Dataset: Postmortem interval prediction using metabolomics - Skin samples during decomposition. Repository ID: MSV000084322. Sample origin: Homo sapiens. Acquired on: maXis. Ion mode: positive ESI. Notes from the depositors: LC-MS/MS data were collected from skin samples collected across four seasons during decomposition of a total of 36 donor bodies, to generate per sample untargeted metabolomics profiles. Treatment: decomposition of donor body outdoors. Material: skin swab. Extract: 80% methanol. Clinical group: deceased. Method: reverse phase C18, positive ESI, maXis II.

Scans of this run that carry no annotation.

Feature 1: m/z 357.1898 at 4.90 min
163.0771 : 17, 171.0933 : 11, 183.1351 : 10, 299.1794 : 12
341.1725 : 10, 341.1967 : 15, 349.2017 : 11, 355.2252 : 16
355.2843 : 20, 357.1874 : 100

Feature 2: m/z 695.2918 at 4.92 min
169.0923 : 53, 195.1146 : 32, 253.1561 : 70, 337.1058 : 40
365.1366 : 38, 383.1482 : 30, 511.1656 : 31, 575.2366 : 60
635.2073 : 36, 635.2615 : 100

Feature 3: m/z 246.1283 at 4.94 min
89.0283 : 17, 170.9739 : 20, 171.1368 : 100, 174.0659 : 20
183.0700 : 29, 189.0482 : 17, 207.0469 : 40, 233.0384 : 18
233.0702 : 35, 246.1304 : 28

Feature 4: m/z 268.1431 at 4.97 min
127.1141 : 19, 135.1262 : 21, 152.0575 : 18, 171.1355 : 100
172.1227 : 22, 173.1596 : 17, 207.0355 : 24, 207.0538 : 19
249.1440 : 24, 251.0792 : 38

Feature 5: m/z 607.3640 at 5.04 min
227.1298 : 10, 337.1136 : 8, 365.1112 : 7, 365.1389 : 9
366.1379 : 8, 367.1389 : 6, 415.2251 : 6, 571.3100 : 6
589.3151 : 8, 607.3685 : 100

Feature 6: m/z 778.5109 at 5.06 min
133.0853 : 6, 171.1366 : 100, 173.1446 : 4, 339.1848 : 5
662.3779 : 6, 693.9871 : 9, 695.0026 : 7, 721.2571 : 5
721.3060 : 5, 778.5091 : 56

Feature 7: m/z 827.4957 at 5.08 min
125.0474 : 10, 171.1403 : 10, 263.1750 : 10, 307.1794 : 10
308.1713 : 10, 320.1198 : 10, 683.3642 : 10, 824.5023 : 12
824.5526 : 9, 827.4951 : 100

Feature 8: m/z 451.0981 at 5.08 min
149.0297 : 23, 159.0814 : 25, 171.1019 : 25, 171.1368 : 46
281.2672 : 26, 310.1190 : 24, 448.2658 : 29, 449.2069 : 23
449.2559 : 24, 451.0929 : 100

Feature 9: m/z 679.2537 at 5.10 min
337.1059 : 51, 338.1160 : 7, 365.0084 : 2, 365.1351 : 100
366.1351 : 18, 367.0624 : 3, 367.1429 : 6, 645.2685 : 3
677.3667 : 2, 677.4105 : 3

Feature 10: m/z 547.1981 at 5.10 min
165.1274 : 9, 171.1052 : 5, 171.1355 : 8, 172.1416 : 5
177.1151 : 7, 233.0728 : 13, 335.1989 : 6, 335.2221 : 8
337.1031 : 100, 338.1098 : 23

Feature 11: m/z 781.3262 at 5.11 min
279.1750 : 18, 301.1549 : 8, 339.1951 : 7, 661.2781 : 7
662.2910 : 9, 693.9852 : 8, 721.3135 : 24, 778.1325 : 8
778.4334 : 6, 781.3178 : 100

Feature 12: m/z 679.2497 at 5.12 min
177.1195 : 3, 191.0759 : 3, 331.6532 : 3, 335.2146 : 8
336.2016 : 3, 337.1012 : 48, 338.1015 : 9, 365.1345 : 100
366.1396 : 34, 367.1464 : 3

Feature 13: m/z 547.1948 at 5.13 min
171.1372 : 4, 233.0827 : 10, 234.0806 : 4, 298.1561 : 4
335.2218 : 6, 337.0224 : 4, 337.1019 : 100, 338.1105 : 31
530.3000 : 4, 545.3493 : 8

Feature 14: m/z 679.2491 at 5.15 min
337.0317 : 3, 337.1044 : 39, 338.0966 : 6, 361.1356 : 3
365.1359 : 100, 366.1418 : 18, 485.0521 : 2, 557.2289 : 2
677.4189 : 3, 679.2442 : 2

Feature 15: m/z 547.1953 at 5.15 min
214.1009 : 4, 227.1324 : 4, 233.0494 : 8, 233.0791 : 23
337.1044 : 100, 338.1070 : 27, 339.1791 : 5, 365.1392 : 4
545.2297 : 5, 545.3289 : 35

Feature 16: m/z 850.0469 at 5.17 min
319.9331 : 10, 411.9172 : 9, 543.9722 : 9, 563.9797 : 11
675.9909 : 13, 694.0003 : 8, 807.9048 : 17, 807.9976 : 100
808.9752 : 23, 810.0124 : 17

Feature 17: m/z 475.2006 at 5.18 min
105.0275 : 32, 149.0287 : 43, 163.0790 : 100, 164.0775 : 27
221.1239 : 25, 237.0346 : 22, 257.0997 : 29, 259.1379 : 25
365.1175 : 21, 475.1956 : 46

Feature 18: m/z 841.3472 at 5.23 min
171.1284 : 11, 421.1927 : 12, 481.2147 : 13, 602.2691 : 11
661.3024 : 19, 721.3187 : 11, 781.3128 : 31, 785.3638 : 13
839.3417 : 9, 841.3455 : 100

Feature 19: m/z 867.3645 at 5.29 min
225.1329 : 63, 365.1909 : 64, 567.2429 : 100, 599.2227 : 50
747.3062 : 57, 748.2896 : 48, 807.2929 : 49, 807.3519 : 69
808.3319 : 61, 865.4706 : 48

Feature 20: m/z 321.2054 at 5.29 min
94.0703 : 17, 109.0717 : 18, 145.0819 : 20, 176.0830 : 48
188.0781 : 15, 239.1099 : 17, 243.1121 : 26, 245.1918 : 16
302.0898 : 20, 321.2049 : 100

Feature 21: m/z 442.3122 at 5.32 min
89.0592 : 20, 111.0776 : 21, 145.0196 : 22, 181.0516 : 19
223.1001 : 22, 233.0827 : 100, 279.2258 : 19, 293.1951 : 21
364.3077 : 18, 442.3103 : 98

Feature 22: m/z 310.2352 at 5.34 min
123.0795 : 28, 155.1048 : 31, 165.0953 : 28, 175.1106 : 49
177.0983 : 26, 193.0788 : 31, 195.1258 : 36, 265.1142 : 25
291.2000 : 100, 293.2155 : 35

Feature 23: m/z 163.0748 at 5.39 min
91.0504 : 5, 105.0319 : 27, 131.0534 : 9, 163.0779 : 100

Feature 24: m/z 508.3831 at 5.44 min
105.0383 : 4, 107.0677 : 4, 123.0886 : 4, 149.0516 : 5
149.0682 : 5, 226.2144 : 100, 227.2183 : 21, 299.9988 : 5
432.0798 : 4, 508.3814 : 22

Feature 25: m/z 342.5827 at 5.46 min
105.0345 : 97, 149.0615 : 60, 150.0607 : 16, 163.0750 : 100
164.0763 : 12, 212.9914 : 7, 238.9917 : 17, 282.9695 : 7
283.0278 : 52, 284.0212 : 10

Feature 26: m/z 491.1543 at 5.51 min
105.0348 : 98, 149.0462 : 35, 149.0594 : 47, 160.9941 : 65
334.0881 : 78, 336.1005 : 31, 433.2677 : 31, 474.9809 : 33
475.1040 : 100, 489.2591 : 38

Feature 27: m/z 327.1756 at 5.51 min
149.0600 : 30, 154.0921 : 22, 185.0747 : 19, 187.1036 : 24
196.1015 : 17, 244.0827 : 16, 263.2148 : 20, 285.2816 : 21
325.1514 : 18, 327.1712 : 100

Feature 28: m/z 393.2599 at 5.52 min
75.9544 : 6, 81.0699 : 5, 109.0640 : 7, 137.1408 : 6
149.0270 : 9, 149.0540 : 11, 153.0427 : 7, 235.0649 : 6
377.3180 : 5, 393.2648 : 100

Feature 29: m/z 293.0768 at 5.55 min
93.0687 : 6, 142.1097 : 8, 149.0617 : 18, 179.1503 : 7
215.0202 : 7, 217.1035 : 7, 233.1225 : 5, 277.1827 : 9
291.1872 : 6, 293.0797 : 100

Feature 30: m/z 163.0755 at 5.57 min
105.0314 : 39, 163.0756 : 100
